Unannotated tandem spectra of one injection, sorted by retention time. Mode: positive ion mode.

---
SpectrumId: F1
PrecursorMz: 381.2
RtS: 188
msms:
  144.8: 4
  173.1: 4
  176.2: 4
  295.2: 4
  320.7: 4
  322.2: 4
  331.2: 5
  332.8: 4
  360.5: 4
  381.2: 100

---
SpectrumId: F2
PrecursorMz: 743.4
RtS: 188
msms:
  381.2: 100
  382.2: 20
  383.2: 12
  385.2: 36
  386.2: 7
  399.2: 15
  400.2: 15
  403.2: 11
  740.3: 4
  743.4: 10

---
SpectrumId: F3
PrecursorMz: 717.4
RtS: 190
msms:
  73.1: 11
  181.1: 13
  237.1: 15
  281.2: 13
  295.2: 11
  313.2: 12
  323.2: 12
  341.2: 12
  359.2: 100
  360.2: 28

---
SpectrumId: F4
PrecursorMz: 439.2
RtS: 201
msms:
  123.4: 12
  153.1: 12
  201.1: 12
  206.0: 10
  218.9: 10
  338.5: 11
  359.3: 11
  377.3: 10
  414.7: 10
  439.2: 100

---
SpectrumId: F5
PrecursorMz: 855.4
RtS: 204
msms:
  380.8: 6
  380.9: 6
  439.2: 100
  440.2: 33
  441.2: 6
  441.3: 12
  457.2: 25
  458.2: 12
  490.7: 7
  855.4: 37

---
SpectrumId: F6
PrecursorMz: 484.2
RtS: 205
msms:
  138.1: 18
  216.1: 12
  262.2: 88
  263.2: 15
  270.1: 10
  376.5: 10
  440.2: 15
  441.2: 12
  484.2: 100
  484.3: 14

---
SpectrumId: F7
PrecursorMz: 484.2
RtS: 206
msms:
  124.1: 8
  140.1: 11
  171.7: 6
  194.0: 6
  216.1: 8
  262.2: 46
  263.2: 8
  345.2: 6
  362.1: 6
  484.2: 100

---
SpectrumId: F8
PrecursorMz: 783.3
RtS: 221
msms:
  159.0: 8
  335.2: 100
  336.2: 25
  337.2: 3
  471.1: 96
  472.1: 19
  473.2: 4

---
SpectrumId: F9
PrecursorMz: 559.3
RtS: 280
msms:
  250.1: 25
  276.1: 15
  292.1: 10
  362.2: 6
  380.2: 8
  440.2: 77
  441.2: 21
  466.2: 15
  467.2: 10
  559.3: 100

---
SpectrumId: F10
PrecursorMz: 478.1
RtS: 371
msms:
  280.0: 11
  302.1: 21
  304.1: 11
  306.0: 11
  338.0: 34
  339.0: 12
  340.0: 14
  360.0: 47
  362.0: 17
  478.1: 100

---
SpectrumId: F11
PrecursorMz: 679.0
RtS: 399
msms:
  135.0: 12
  171.0: 15
  180.0: 30
  182.0: 13
  201.5: 11
  203.0: 30
  351.0: 100
  352.0: 31
  353.0: 27
  354.0: 11

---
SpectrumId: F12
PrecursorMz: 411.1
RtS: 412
msms:
  108.0: 7
  155.0: 8
  191.0: 7
  266.7: 9
  336.3: 8
  348.5: 8
  349.2: 9
  374.2: 7
  393.2: 8
  411.1: 100

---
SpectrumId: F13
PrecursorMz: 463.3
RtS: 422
msms:
  45.0: 10
  133.1: 8
  171.1: 8
  182.1: 10
  257.1: 11
  298.2: 8
  342.2: 11
  402.2: 10
  463.3: 100
  463.4: 12

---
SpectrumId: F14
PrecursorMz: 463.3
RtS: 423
msms:
  108.0: 8
  156.1: 8
  159.0: 13
  238.9: 9
  245.5: 10
  290.1: 8
  322.3: 8
  328.9: 8
  371.2: 8
  463.3: 100

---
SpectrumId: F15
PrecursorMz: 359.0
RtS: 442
msms:
  116.1: 30
  135.0: 10
  206.9: 9
  265.0: 9
  299.8: 10
  302.2: 10
  302.2: 9
  312.1: 9
  340.8: 10
  359.0: 100

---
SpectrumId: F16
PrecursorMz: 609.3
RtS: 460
msms:
  294.2: 1
  326.8: 1
  374.2: 1
  411.1: 1
  558.9: 1
  576.4: 1
  598.6: 1
  607.5: 1
  609.2: 1
  609.3: 100

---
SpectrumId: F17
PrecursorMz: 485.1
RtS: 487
msms:
  211.1: 5
  260.7: 6
  331.3: 5
  371.2: 6
  411.3: 6
  413.3: 5
  428.6: 5
  452.7: 7
  482.0: 9
  485.1: 100

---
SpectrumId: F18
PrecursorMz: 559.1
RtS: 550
msms:
  165.1: 8
  240.9: 7
  301.2: 17
  319.6: 7
  356.9: 8
  374.1: 7
  444.7: 7
  559.1: 100
  559.4: 16
  559.4: 9

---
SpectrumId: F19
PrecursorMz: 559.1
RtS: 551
msms:
  109.1: 7
  116.1: 6
  289.9: 6
  301.1: 7
  400.7: 7
  450.8: 7
  557.2: 10
  559.1: 100
  559.4: 13
  559.5: 9

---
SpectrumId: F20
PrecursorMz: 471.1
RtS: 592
msms:
  99.8: 7
  116.1: 11
  135.0: 7
  172.1: 33
  286.0: 9
  468.5: 7
  469.4: 7
  471.0: 7
  471.1: 100
  471.3: 12

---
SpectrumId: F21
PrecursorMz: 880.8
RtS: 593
msms:
  82.8: 9
  337.9: 9
  360.8: 10
  465.5: 12
  471.1: 100
  472.1: 43
  473.1: 88
  474.1: 32
  475.1: 15
  746.9: 9

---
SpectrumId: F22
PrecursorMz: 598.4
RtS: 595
msms:
  72.9: 8
  221.1: 7
  226.9: 13
  235.1: 7
  395.1: 6
  465.2: 11
  585.5: 8
  596.4: 8
  596.4: 10
  598.4: 100

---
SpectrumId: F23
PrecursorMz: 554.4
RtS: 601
msms:
  216.9: 8
  281.9: 11
  485.8: 9
  489.4: 9
  543.9: 11
  545.2: 9
  551.6: 27
  551.9: 12
  552.4: 9
  554.4: 100

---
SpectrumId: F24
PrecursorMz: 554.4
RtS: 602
msms:
  239.1: 7
  336.3: 5
  390.3: 6
  504.7: 6
  543.9: 8
  544.4: 8
  551.8: 5
  551.9: 10
  552.4: 10
  554.4: 100

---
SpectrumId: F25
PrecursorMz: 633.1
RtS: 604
msms:
  159.0: 31
  185.9: 11
  227.0: 28
  248.2: 10
  329.2: 12
  362.9: 36
  430.9: 33
  431.9: 12
  498.9: 19
  633.1: 100

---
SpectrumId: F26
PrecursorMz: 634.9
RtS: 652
msms:
  159.0: 48
  172.3: 11
  178.2: 13
  227.0: 80
  294.9: 11
  362.9: 41
  363.9: 16
  430.9: 100
  498.9: 17
  631.4: 15

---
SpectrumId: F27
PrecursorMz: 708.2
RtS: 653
msms:
  162.1: 12
  163.0: 19
  352.1: 12
  448.2: 12
  495.3: 13
  541.4: 12
  663.4: 14
  705.5: 12
  708.2: 100
  708.5: 14

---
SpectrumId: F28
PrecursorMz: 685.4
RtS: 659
msms:
  236.4: 7
  267.8: 7
  347.3: 7
  416.9: 7
  430.9: 7
  434.9: 7
  455.8: 7
  549.3: 7
  683.4: 10
  685.4: 100

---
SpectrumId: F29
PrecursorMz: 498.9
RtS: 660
msms:
  159.0: 27
  226.0: 10
  226.9: 100
  228.0: 13
  270.9: 10
  294.9: 21
  362.9: 23
  496.3: 18
  496.3: 18
  496.6: 11

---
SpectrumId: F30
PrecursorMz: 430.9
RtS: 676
msms:
  120.1: 5
  121.2: 6
  124.2: 6
  159.0: 23
  227.0: 100
  294.9: 15
  311.3: 8
  429.3: 5
  429.3: 5
  431.2: 5

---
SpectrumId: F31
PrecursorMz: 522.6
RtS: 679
msms:
  137.1: 10
  167.0: 8
  226.9: 8
  262.6: 8
  313.8: 8
  334.8: 7
  414.2: 8
  489.3: 10
  521.1: 9
  522.6: 100

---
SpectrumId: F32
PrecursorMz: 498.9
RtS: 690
msms:
  159.0: 40
  160.0: 13
  226.9: 100
  231.1: 9
  294.9: 35
  362.9: 17
  495.6: 15
  496.8: 10
  498.8: 11
  498.9: 10

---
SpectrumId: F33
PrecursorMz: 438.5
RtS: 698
msms:
  155.2: 7
  200.2: 6
  242.7: 8
  253.9: 8
  301.2: 8
  353.0: 6
  371.2: 18
  399.2: 6
  435.4: 6
  438.5: 100

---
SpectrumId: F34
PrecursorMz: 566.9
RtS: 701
msms:
  159.0: 29
  177.8: 7
  227.0: 100
  228.0: 11
  294.9: 25
  361.3: 7
  362.9: 33
  363.9: 13
  430.9: 48
  498.9: 8

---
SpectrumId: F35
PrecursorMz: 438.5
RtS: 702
msms:
  51.8: 6
  81.5: 8
  214.3: 6
  303.0: 6
  311.0: 7
  329.2: 6
  371.2: 9
  381.3: 6
  438.2: 10
  438.5: 100

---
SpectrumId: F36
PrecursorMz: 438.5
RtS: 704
msms:
  181.0: 5
  181.9: 6
  215.6: 6
  230.2: 7
  367.3: 5
  371.2: 11
  373.2: 5
  406.2: 5
  423.8: 5
  438.5: 100

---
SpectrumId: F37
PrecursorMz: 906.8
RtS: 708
msms:
  226.9: 100
  294.9: 17
  362.9: 21
  430.9: 32
  566.9: 27
  634.9: 22
  696.3: 11
  702.9: 14
  770.9: 31
  838.9: 11

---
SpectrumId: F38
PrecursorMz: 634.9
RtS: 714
msms:
  159.0: 54
  180.5: 9
  226.9: 100
  294.9: 41
  362.9: 89
  363.9: 11
  430.9: 96
  431.9: 11
  498.9: 33
  566.9: 10

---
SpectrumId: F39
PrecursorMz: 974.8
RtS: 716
msms:
  159.0: 25
  227.0: 100
  294.9: 14
  362.9: 37
  430.9: 36
  634.9: 32
  702.9: 35
  770.8: 34
  838.8: 51
  906.8: 17

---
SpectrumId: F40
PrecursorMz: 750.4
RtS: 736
msms:
  226.9: 14
  271.0: 15
  272.0: 19
  352.5: 14
  474.9: 11
  709.4: 100
  710.4: 33
  711.4: 25
  712.4: 41
  727.2: 13

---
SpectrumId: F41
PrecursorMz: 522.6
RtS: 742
msms:
  183.9: 7
  270.3: 15
  271.3: 8
  336.9: 7
  423.1: 8
  480.0: 8
  485.8: 8
  519.8: 9
  520.6: 14
  522.6: 100

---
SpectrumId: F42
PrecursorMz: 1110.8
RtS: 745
msms:
  226.9: 100
  294.9: 15
  362.9: 40
  430.9: 35
  431.9: 18
  498.9: 16
  634.9: 20
  838.8: 22
  906.8: 15
  974.8: 29

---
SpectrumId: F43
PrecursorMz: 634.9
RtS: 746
msms:
  156.0: 11
  159.0: 65
  226.9: 100
  294.9: 24
  362.9: 62
  430.9: 68
  431.9: 18
  498.9: 23
  499.9: 11
  503.1: 11

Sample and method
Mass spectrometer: maXis
Preparation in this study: Compounds in DMSO at 10 mM, pooled from plate wells, analysed by LC-MS/MS on a maXis qTOF.
Material: pooled drug library compounds in DMSO
Extract: DMSO
Run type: standard
Data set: FDA(Selleckchemicals) NIHcollectionIandII
